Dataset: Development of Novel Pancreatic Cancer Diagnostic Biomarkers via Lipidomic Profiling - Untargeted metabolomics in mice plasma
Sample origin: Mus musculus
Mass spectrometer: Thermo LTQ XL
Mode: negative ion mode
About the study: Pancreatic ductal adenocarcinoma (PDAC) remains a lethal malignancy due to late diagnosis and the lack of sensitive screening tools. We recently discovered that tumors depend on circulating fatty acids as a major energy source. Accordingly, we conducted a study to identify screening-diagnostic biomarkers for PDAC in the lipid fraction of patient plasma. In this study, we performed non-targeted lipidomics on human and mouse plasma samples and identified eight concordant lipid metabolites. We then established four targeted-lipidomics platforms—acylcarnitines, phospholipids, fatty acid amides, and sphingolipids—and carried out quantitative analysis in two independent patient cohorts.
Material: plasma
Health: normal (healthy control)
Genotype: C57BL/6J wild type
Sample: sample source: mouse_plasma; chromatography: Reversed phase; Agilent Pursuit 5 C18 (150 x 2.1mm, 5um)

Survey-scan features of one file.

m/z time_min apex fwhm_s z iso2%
172.966 0.90 2.8e4 22 - -
162.838 1.03 6.6e5 4 - -
160.841 1.03 6.6e5 4 - -
124.007 1.07 4.7e5 12 - -
215.031 1.08 2.3e6 6 - -
217.028 1.08 7.2e5 6 - -
268.799 1.08 3.5e5 5 - -
150.886 1.08 2.4e5 4 - -
152.883 1.08 2.4e5 3 - -
269.086 1.09 5.4e5 12 - -
278.828 1.09 2.1e5 4 - -
92.928 1.10 2.5e5 7 - -
288.857 1.12 1.9e5 3 - -
179.055 1.17 9.0e5 11 - -
225.060 1.17 3.0e5 10 - -
104.953 1.17 2.9e5 14 - -
161.045 1.17 2.7e5 11 - -
170.943 1.18 1.9e5 5 - -
102.956 1.19 8.0e5 15 - -
238.930 1.19 3.9e5 12 - -
113.018 1.19 3.4e5 5 - -
248.959 1.19 3.3e5 6 - -
306.917 1.19 2.6e5 9 - -
119.034 1.19 2.6e5 10 - -
228.901 1.19 2.4e5 14 - -
180.972 1.19 2.4e5 9 - -
296.888 1.19 2.3e5 12 - -
112.985 1.20 1.3e6 11 - -
101.024 1.20 3.3e5 11 - -
89.024 1.22 3.7e5 14 - -
157.011 1.28 1.5e6 10 - -
146.982 1.28 8.9e5 11 - -
201.037 1.28 7.6e5 6 - -
148.979 1.28 3.1e5 6 - -
282.956 1.28 1.9e5 3 - -
230.898 1.30 1.4e5 3 - -
286.860 1.31 1.6e5 2 - -
420.247 1.33 2.5e5 4 - -
278.828 1.33 1.8e5 3 - -
114.056 1.34 1.8e6 3 - -
187.041 1.34 7.9e5 2 - -
92.928 1.34 2.4e5 9 - -
249.069 1.35 2.5e6 3 1 -
94.925 1.35 4.3e5 12 - -
210.841 1.36 1.8e5 6 - -
223.053 1.37 3.8e5 3 - -
189.066 1.37 3.6e5 4 - -
268.799 1.38 4.4e5 7 - -
270.796 1.38 2.8e5 7 - -
266.802 1.38 2.7e5 7 - -
150.886 1.38 2.7e5 8 - -
152.883 1.38 2.6e5 8 - -
160.841 1.39 1.4e6 48 - -
162.838 1.39 1.3e6 48 - -
164.835 1.39 4.2e5 49 - -
283.056 1.44 4.2e5 5 - -
148.043 1.44 1.9e5 3 - -
338.095 1.47 3.4e5 6 - -
203.082 1.47 1.7e5 3 - -
217.097 1.48 1.1e6 6 - -
173.107 1.48 7.3e5 6 - -
116.071 1.48 6.8e5 6 - -
174.029 1.48 2.5e5 5 - -
251.084 1.49 1.8e6 6 1 -
309.042 1.49 2.0e5 3 - -
265.099 1.58 4.2e6 8 1 4
231.113 1.58 2.0e6 8 1 -
130.087 1.58 1.7e6 8 - -
187.123 1.58 1.2e6 8 - -
164.071 1.58 7.9e5 9 - -
188.045 1.58 4.4e5 8 - -
323.058 1.58 4.0e5 7 - -
117.045 1.58 2.8e5 19 - -
249.123 1.58 1.7e5 3 - -
299.084 1.58 1.2e6 8 1 -
221.107 1.58 3.3e5 9 - -
94.925 1.72 2.0e5 26 - -
150.886 1.72 1.4e5 20 - -
124.007 1.72 9.8e4 27 - -
152.883 1.73 1.3e5 19 - -
410.219 1.74 1.6e6 10 1 32
374.242 1.74 6.1e5 9 1 -
420.248 1.75 8.4e5 9 1 -
156.895 1.76 1.0e5 24 - -
297.169 1.80 1.8e5 14 - -
154.898 1.80 1.5e5 30 - -
268.799 1.92 9.1e4 14 - -
197.807 1.92 8.2e4 38 - -
195.810 1.92 6.0e4 7 - -
215.008 1.92 5.9e4 3 - -
164.909 2.01 8.7e4 8 - -
259.020 2.02 6.1e4 9 - -
293.174 2.04 9.5e5 9 1 -
329.150 2.04 7.6e4 6 - -
236.104 2.06 1.6e5 9 - -
221.153 2.06 1.2e5 9 - -
191.107 2.06 9.9e4 8 - -
207.138 2.14 7.1e4 5 - -
390.237 2.18 3.0e5 9 1 -
426.213 2.18 7.1e4 6 - -
158.950 2.21 5.9e4 53 - -
235.169 2.22 1.9e5 10 - -
235.857 2.22 9.8e4 36 - -
233.860 2.23 1.5e5 37 - -
421.153 2.37 5.2e4 4 - -
219.844 2.42 2.7e5 35 - -
221.841 2.42 1.8e5 35 - -
164.926 2.42 1.3e5 20 - -
213.148 2.42 9.6e4 8 - -
166.923 2.42 4.1e4 29 - -
164.835 2.47 9.9e4 7 - -
164.917 2.48 1.1e5 3 - -
265.146 2.52 1.7e5 23 - -
313.236 2.59 7.4e4 10 - -
297.151 2.64 2.7e5 26 1 -
233.153 2.69 1.8e5 8 - -
215.009 2.69 5.7e4 29 - -
102.956 2.72 1.2e5 56 - -
104.953 2.72 4.2e4 32 - -
309.172 2.77 8.4e4 13 - -
215.141 2.80 7.6e4 4 - -
239.164 2.84 4.1e5 7 1 -
307.151 2.84 6.1e4 6 - -
311.167 2.87 1.2e6 16 1 4
379.153 2.87 6.9e4 14 - -
353.198 2.87 6.5e4 9 - -
369.125 2.87 5.7e4 12 - -
275.167 2.87 5.3e4 7 - -
385.221 2.93 1.1e5 6 - -
174.955 2.96 1.6e5 47 - -
215.009 2.97 6.0e4 15 - -
180.972 2.97 3.9e4 4 - -
377.188 3.06 3.3e5 6 - -
242.175 3.06 2.9e5 6 - -
198.149 3.06 2.0e5 6 - -
326.185 3.10 3.1e5 12 - -
214.180 3.12 3.2e5 6 - -
240.159 3.12 2.9e5 6 - -
293.177 3.12 2.9e5 8 - -
391.294 3.12 8.3e6 6 1 3
325.182 3.12 1.6e6 13 - -
427.270 3.12 8.5e5 6 1 32
449.252 3.12 3.4e5 6 - -
459.281 3.12 3.0e5 8 - -
253.179 3.16 2.4e5 6 - -
241.179 3.21 4.1e5 6 - -
295.226 3.21 1.0e5 6 - -
309.166 3.21 7.8e4 4 - -
250.143 3.25 5.5e5 7 1 -
174.955 3.25 1.5e5 29 - -
112.985 3.26 2.4e5 66 - -
164.926 3.26 5.9e4 7 - -
407.185 3.27 1.2e5 8 - -
337.203 3.27 1.0e5 6 - -
102.956 3.27 9.7e4 10 - -
397.156 3.27 6.3e4 3 - -
362.235 3.29 7.5e4 4 - -
339.197 3.32 2.1e6 11 1 4
391.203 3.35 1.9e5 6 - -
303.198 3.35 8.6e4 4 - -
256.190 3.36 1.7e5 5 - -
212.164 3.36 1.1e5 4 - -
277.164 3.36 1.1e5 4 - -
215.008 3.36 7.3e4 11 - -
267.195 3.38 4.1e5 5 - -
343.225 3.38 8.7e4 4 - -
388.250 3.39 1.2e5 5 - -
319.226 3.40 5.1e5 4 1 -
659.287 3.40 2.8e5 8 1 -
168.988 3.40 1.6e5 108 - -
433.196 3.41 1.1e5 3 - -
297.241 3.41 1.7e5 8 - -
417.207 3.42 1.4e5 8 - -
635.288 3.43 3.7e5 7 1 -
321.217 3.44 1.1e6 8 1 -
611.287 3.44 3.5e5 9 1 -
476.274 3.44 8.6e4 4 - -
500.274 3.44 7.5e4 3 - -
243.195 3.50 2.2e5 6 - -
485.279 3.50 1.8e5 9 1 -
102.956 3.51 6.0e4 6 - -
215.008 3.52 9.5e4 18 - -
512.296 3.55 1.9e5 5 - -
586.311 3.55 1.0e5 4 - -
539.314 3.55 5.4e4 2 - -
473.279 3.57 4.6e5 5 1 -
588.470 3.58 2.9e5 4 1 -
489.274 3.58 6.4e4 2 - -
587.288 3.61 3.7e5 5 1 -
562.311 3.61 2.9e5 5 1 -
452.275 3.61 1.1e5 6 - -
405.219 3.63 9.3e4 3 - -
390.265 3.63 8.0e4 2 - -
349.239 3.64 1.1e5 4 - -
270.205 3.64 8.5e4 3 - -
293.210 3.65 1.1e5 3 - -
271.226 3.66 9.6e4 16 - -
538.311 3.67 6.2e5 5 1 -
613.304 3.67 1.8e5 6 - -
478.291 3.67 9.7e4 3 - -
